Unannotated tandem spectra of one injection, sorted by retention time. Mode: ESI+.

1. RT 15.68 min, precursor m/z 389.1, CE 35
M/Z       Rel. Int.
===================
213.0     1.00
371.2     0.92
195.1     0.34
121.1     0.15
325.6     0.09
324.6     0.09
297.1     0.09
353.1     0.09
323.7     0.06

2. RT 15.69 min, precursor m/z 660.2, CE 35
M/Z       Rel. Int.
===================
264.1     1.00
585.3     0.59
643.6     0.57
531.2     0.52
393.2     0.34
644.3     0.34
562.9     0.28
468.2     0.22
265.2     0.20
416.9     0.20
642.3     0.17
645.4     0.16
586.2     0.14
532.3     0.12
236.2     0.12
297.2     0.09
336.1     0.08
339.2     0.08
497.9     0.07
417.9     0.07
292.7     0.06
274.3     0.06
347.2     0.05
207.1     0.05
211.3     0.05
530.2     0.05
513.1     0.05
293.4     0.05

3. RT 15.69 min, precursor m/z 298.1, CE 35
M/Z       Rel. Int.
===================
136.1     1.00
137.2     0.07
163.1     0.07

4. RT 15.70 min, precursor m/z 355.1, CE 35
M/Z       Rel. Int.
===================
163.1     1.00

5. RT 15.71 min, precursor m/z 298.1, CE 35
M/Z       Rel. Int.
===================
136.1     1.00
137.2     0.06
163.0     0.06

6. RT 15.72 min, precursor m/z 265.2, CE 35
M/Z       Rel. Int.
===================
248.1     1.00
177.1     0.88
206.1     0.19
249.2     0.15
114.1     0.12
115.1     0.11
178.2     0.09
152.2     0.08
89.2      0.07

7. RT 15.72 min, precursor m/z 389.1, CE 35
M/Z       Rel. Int.
===================
213.0     1.00
371.1     1.00
195.2     0.29
121.1     0.16
325.7     0.11
324.5     0.10
323.6     0.10
297.2     0.09
353.3     0.07
350.8     0.06
352.6     0.05
351.9     0.04

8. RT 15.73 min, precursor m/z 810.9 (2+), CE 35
M/Z       Rel. Int.
===================
736.4     1.00
737.1     0.95
680.5     0.61
679.8     0.58
666.1     0.32
788.2     0.32
1164.7    0.29
1165.6    0.16
723.1     0.14
1065.6    0.13
722.4     0.13
1221.6    0.13
681.5     0.11
727.8     0.11
793.6     0.10
1222.7    0.10
738.0     0.09
1066.6    0.08
667.2     0.08
994.4     0.07
671.1     0.07
308.3     0.06
1166.6    0.06
789.2     0.05
792.8     0.04

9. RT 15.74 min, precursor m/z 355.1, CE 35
M/Z       Rel. Int.
===================
163.1     1.00

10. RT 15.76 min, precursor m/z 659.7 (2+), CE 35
M/Z       Rel. Int.
===================
643.9     1.00
562.9     0.49
832.2     0.29
994.2     0.24
644.7     0.23
497.8     0.20
416.7     0.18
293.2     0.14
833.2     0.14
336.0     0.12
995.2     0.10
417.4     0.09
264.1     0.06
563.9     0.06
670.3     0.05

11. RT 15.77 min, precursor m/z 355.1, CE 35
M/Z       Rel. Int.
===================
163.1     1.00

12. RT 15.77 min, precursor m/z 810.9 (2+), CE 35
M/Z       Rel. Int.
===================
736.4     1.00
737.1     0.90
679.9     0.68
680.5     0.59
1164.6    0.35
788.1     0.28
1165.5    0.21
1065.5    0.17
1221.6    0.17
723.2     0.16
665.9     0.15
666.6     0.15
722.4     0.14
727.6     0.13
1222.7    0.13
681.6     0.12
793.6     0.11
738.0     0.11
1166.6    0.09
789.1     0.09
1066.6    0.08
994.4     0.07
667.4     0.06
792.8     0.06
728.4     0.05
995.3     0.05
456.3     0.04

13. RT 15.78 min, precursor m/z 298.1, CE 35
M/Z       Rel. Int.
===================
136.1     1.00
163.2     0.06
137.1     0.06

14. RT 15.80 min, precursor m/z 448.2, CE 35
M/Z       Rel. Int.
===================
259.2     1.00
301.1     0.60
284.2     0.50
406.2     0.47
430.2     0.39
319.2     0.26
431.2     0.17
302.1     0.17
260.3     0.15
407.3     0.10
277.2     0.09
285.3     0.08
388.3     0.06
413.2     0.04

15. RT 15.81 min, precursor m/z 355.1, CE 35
M/Z       Rel. Int.
===================
163.1     1.00

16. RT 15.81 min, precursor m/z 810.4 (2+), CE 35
M/Z       Rel. Int.
===================
736.6     1.00
680.5     0.35
679.8     0.34
1164.6    0.21
737.5     0.18
665.8     0.12
723.1     0.11
666.6     0.10
788.6     0.10
1065.6    0.10
787.9     0.10
1165.6    0.09
1221.5    0.08
722.4     0.08
793.5     0.07
1222.7    0.06
681.5     0.06
728.0     0.06
994.5     0.06
1166.5    0.04
995.5     0.04

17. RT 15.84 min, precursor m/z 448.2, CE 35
M/Z       Rel. Int.
===================
259.2     1.00
301.2     0.71
284.2     0.60
406.3     0.43
430.2     0.39
319.2     0.29
431.2     0.23
302.2     0.17
260.2     0.15
407.3     0.09
277.3     0.09
285.2     0.08
388.2     0.08
320.3     0.05
402.2     0.05
413.2     0.05

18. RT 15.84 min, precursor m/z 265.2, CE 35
M/Z       Rel. Int.
===================
248.2     1.00
177.1     0.95
206.2     0.20
249.3     0.15
114.1     0.12
115.2     0.11
178.2     0.10
152.2     0.08
89.1      0.07

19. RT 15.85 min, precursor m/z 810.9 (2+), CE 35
M/Z       Rel. Int.
===================
736.4     1.00
680.1     0.87
737.1     0.86
788.2     0.32
666.2     0.30
722.7     0.28
1164.7    0.28
681.1     0.22
1165.6    0.15
1221.5    0.15
1065.5    0.14
793.2     0.14
789.1     0.09
1066.6    0.08
738.0     0.08
1222.7    0.08
727.6     0.07
994.5     0.07
1166.8    0.06
723.5     0.06
667.3     0.06
995.5     0.06
308.4     0.05
780.2     0.05
671.4     0.04

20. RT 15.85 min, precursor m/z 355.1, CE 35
M/Z       Rel. Int.
===================
163.0     1.00

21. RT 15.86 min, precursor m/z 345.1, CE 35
M/Z       Rel. Int.
===================
183.1     1.00
276.1     0.06
337.5     0.06
164.9     0.06
327.3     0.05
336.5     0.04
326.2     0.04

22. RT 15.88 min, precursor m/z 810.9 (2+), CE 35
M/Z       Rel. Int.
===================
736.4     1.00
737.1     0.96
679.8     0.61
680.5     0.59
1164.7    0.30
788.1     0.25
665.8     0.21
666.8     0.21
1165.6    0.20
723.1     0.17
722.5     0.14
1065.5    0.12
738.1     0.11
1221.6    0.10
1222.6    0.09
1066.6    0.09
994.5     0.08
793.7     0.08
727.7     0.07
681.4     0.07
1166.6    0.06
995.5     0.06
794.5     0.05
728.6     0.05
308.3     0.05
789.3     0.04

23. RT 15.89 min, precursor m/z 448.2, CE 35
M/Z       Rel. Int.
===================
259.2     1.00
301.2     0.64
284.3     0.47
406.3     0.45
430.2     0.40
256.1     0.32
319.2     0.25
302.1     0.19
260.3     0.18
431.2     0.16
407.3     0.09
277.3     0.08
388.2     0.08
285.2     0.07
413.1     0.04
402.3     0.04
320.3     0.04

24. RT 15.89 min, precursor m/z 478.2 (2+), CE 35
M/Z       Rel. Int.
===================
469.5     1.00
470.4     0.10
456.5     0.04

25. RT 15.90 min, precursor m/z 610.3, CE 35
M/Z       Rel. Int.
===================
397.2     1.00
448.3     0.97
449.3     0.27
577.4     0.27
398.3     0.27
195.1     0.19
365.2     0.14
436.2     0.12
368.2     0.10
236.2     0.09
303.2     0.07
578.4     0.07
366.2     0.05
450.3     0.05
434.3     0.04
592.3     0.04

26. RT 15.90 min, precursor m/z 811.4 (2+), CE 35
M/Z       Rel. Int.
===================
736.7     1.00
680.2     0.70
737.6     0.24
1164.6    0.20
666.1     0.18
787.8     0.13
722.6     0.13
788.6     0.12
1165.6    0.11
1065.6    0.11
1066.5    0.08
793.2     0.08
1221.7    0.07
727.8     0.07
1222.7    0.06
793.9     0.06
994.6     0.06
681.0     0.05
681.6     0.05
667.2     0.05
723.7     0.04

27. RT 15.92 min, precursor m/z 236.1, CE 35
M/Z       Rel. Int.
===================
218.2     1.00
219.2     0.15
147.1     0.12
86.1      0.06
114.1     0.06
176.2     0.06
89.2      0.04

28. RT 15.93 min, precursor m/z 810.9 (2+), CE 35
M/Z       Rel. Int.
===================
680.1     1.00
737.1     1.00
736.4     0.80
666.1     0.30
1164.6    0.29
788.2     0.22
681.1     0.18
1165.7    0.17
723.2     0.14
722.3     0.14
1065.5    0.12
1221.6    0.12
793.6     0.11
789.0     0.10
1222.6    0.08
1066.6    0.08
728.1     0.07
792.8     0.07
667.0     0.06
1166.7    0.06
994.5     0.05
727.4     0.05
995.6     0.05

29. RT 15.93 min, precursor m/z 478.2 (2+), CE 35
M/Z       Rel. Int.
===================
469.5     1.00
470.4     0.11

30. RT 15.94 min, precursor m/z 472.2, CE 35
M/Z       Rel. Int.
===================
236.2     1.00
461.7     0.47
462.6     0.46
237.1     0.24
220.3     0.19
235.2     0.15
222.2     0.12
345.1     0.12
165.3     0.12
463.6     0.08
382.2     0.07
453.4     0.07
219.2     0.06
402.5     0.06
426.0     0.06
456.6     0.05
399.3     0.05
452.6     0.05
389.4     0.05
381.1     0.04
345.9     0.04

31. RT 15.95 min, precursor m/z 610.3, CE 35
M/Z       Rel. Int.
===================
397.3     1.00
448.3     0.92
398.3     0.27
577.3     0.26
449.3     0.25
195.2     0.19
365.2     0.13
436.2     0.13
578.3     0.10
368.3     0.09
236.3     0.09
303.2     0.07
592.3     0.06
366.4     0.04

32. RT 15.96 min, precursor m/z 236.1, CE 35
M/Z       Rel. Int.
===================
218.1     1.00
147.1     0.13
219.1     0.13
176.2     0.05
114.2     0.05
115.2     0.04

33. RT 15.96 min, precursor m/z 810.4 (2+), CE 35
M/Z       Rel. Int.
===================
737.1     1.00
736.4     0.94
679.9     0.48
680.6     0.47
1164.6    0.32
788.1     0.22
665.9     0.22
1165.6    0.18
722.4     0.18
666.6     0.18
793.7     0.14
723.2     0.14
1065.6    0.13
1221.6    0.13
1166.6    0.09
727.9     0.08
1222.6    0.08
789.0     0.08
994.5     0.07
738.2     0.07
1066.6    0.07
792.8     0.06
308.3     0.06
681.5     0.06
1223.7    0.04

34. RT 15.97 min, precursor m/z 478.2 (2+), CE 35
M/Z       Rel. Int.
===================
469.5     1.00
470.6     0.08

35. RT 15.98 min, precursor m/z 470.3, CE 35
M/Z       Rel. Int.
===================
235.2     1.00
218.2     0.08
236.3     0.07

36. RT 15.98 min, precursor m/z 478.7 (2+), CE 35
M/Z       Rel. Int.
===================
469.5     1.00
470.4     0.16

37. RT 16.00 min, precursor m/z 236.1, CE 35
M/Z       Rel. Int.
===================
218.1     1.00
219.1     0.16
147.1     0.12
176.2     0.06
114.1     0.05
115.2     0.04

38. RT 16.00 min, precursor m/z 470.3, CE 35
M/Z       Rel. Int.
===================
235.2     1.00
236.3     0.08
218.2     0.07

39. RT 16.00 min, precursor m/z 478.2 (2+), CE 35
M/Z       Rel. Int.
===================
469.5     1.00
470.4     0.08

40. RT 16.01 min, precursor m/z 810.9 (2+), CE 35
M/Z       Rel. Int.
===================
736.6     1.00
680.6     0.31
679.9     0.30
1164.6    0.18
737.5     0.16
1165.6    0.13
788.7     0.11
787.9     0.10
665.8     0.10
1221.7    0.09
666.6     0.08
723.1     0.07
722.4     0.07
727.7     0.07
1065.5    0.06
1222.7    0.06
793.2     0.05
738.1     0.05
994.5     0.04
1166.7    0.04

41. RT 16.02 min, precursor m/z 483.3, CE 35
M/Z       Rel. Int.
===================
235.2     1.00
218.2     0.13
473.0     0.04

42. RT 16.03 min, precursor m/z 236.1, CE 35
M/Z       Rel. Int.
===================
218.2     1.00
219.2     0.14
147.2     0.12
114.1     0.05
176.1     0.05
115.1     0.04

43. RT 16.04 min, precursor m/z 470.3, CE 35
M/Z       Rel. Int.
===================
235.2     1.00
218.3     0.07
236.2     0.06

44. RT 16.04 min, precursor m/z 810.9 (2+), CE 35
M/Z       Rel. Int.
===================
736.7     1.00
680.6     0.40
679.8     0.25
1164.6    0.20
788.1     0.16
737.6     0.13
666.6     0.12
1165.6    0.11
1065.6    0.10
1221.6    0.09
665.8     0.09
722.4     0.08
723.1     0.08
1222.5    0.06
1066.6    0.06
793.2     0.05

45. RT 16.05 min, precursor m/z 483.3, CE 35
M/Z       Rel. Int.
===================
235.3     1.00
218.1     0.13

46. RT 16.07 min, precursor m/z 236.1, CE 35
M/Z       Rel. Int.
===================
218.1     1.00
219.2     0.14
147.1     0.12
176.2     0.05
114.1     0.05
86.1      0.04

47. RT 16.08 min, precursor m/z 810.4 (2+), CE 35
M/Z       Rel. Int.
===================
736.3     1.00
737.1     0.96
680.6     0.60
679.8     0.58
1164.6    0.34
722.7     0.33
788.1     0.28
1165.6    0.22
665.8     0.21
1065.6    0.20
666.5     0.18
793.5     0.15
1221.6    0.14
1222.6    0.10
738.1     0.10
727.7     0.10
994.5     0.10
308.3     0.07
667.1     0.06
789.3     0.06
1223.8    0.06
555.2     0.05
794.5     0.05
1166.7    0.05
1066.7    0.05
671.5     0.05
456.2     0.05
723.7     0.05

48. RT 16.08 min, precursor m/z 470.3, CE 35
M/Z       Rel. Int.
===================
235.2     1.00
236.2     0.08
461.0     0.08
218.2     0.07
462.5     0.05
461.8     0.05

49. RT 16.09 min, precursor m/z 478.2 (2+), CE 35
M/Z       Rel. Int.
===================
469.3     1.00
470.0     0.67
456.5     0.08

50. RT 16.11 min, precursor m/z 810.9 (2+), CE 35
M/Z       Rel. Int.
===================
736.6     1.00
680.1     0.69
1164.6    0.25
737.5     0.23
722.6     0.15
787.9     0.12
666.6     0.12
793.1     0.11
665.8     0.10
681.1     0.10
1165.5    0.10
1221.7    0.08
994.7     0.08
1065.5    0.08
788.7     0.07
1066.6    0.07
727.8     0.06
794.2     0.06
1222.7    0.06

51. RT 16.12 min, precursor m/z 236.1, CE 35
M/Z       Rel. Int.
===================
218.2     1.00
86.1      0.20
219.2     0.16
147.1     0.11
114.1     0.06
176.2     0.05
89.1      0.04
115.1     0.04

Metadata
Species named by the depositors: Solanum melongena
MS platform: LTQ-FT (Thermo Fisher Scientific)
Sample: organism: Solanum melongena; cultivar: Senryounigou; tissue: peel of fruit
Data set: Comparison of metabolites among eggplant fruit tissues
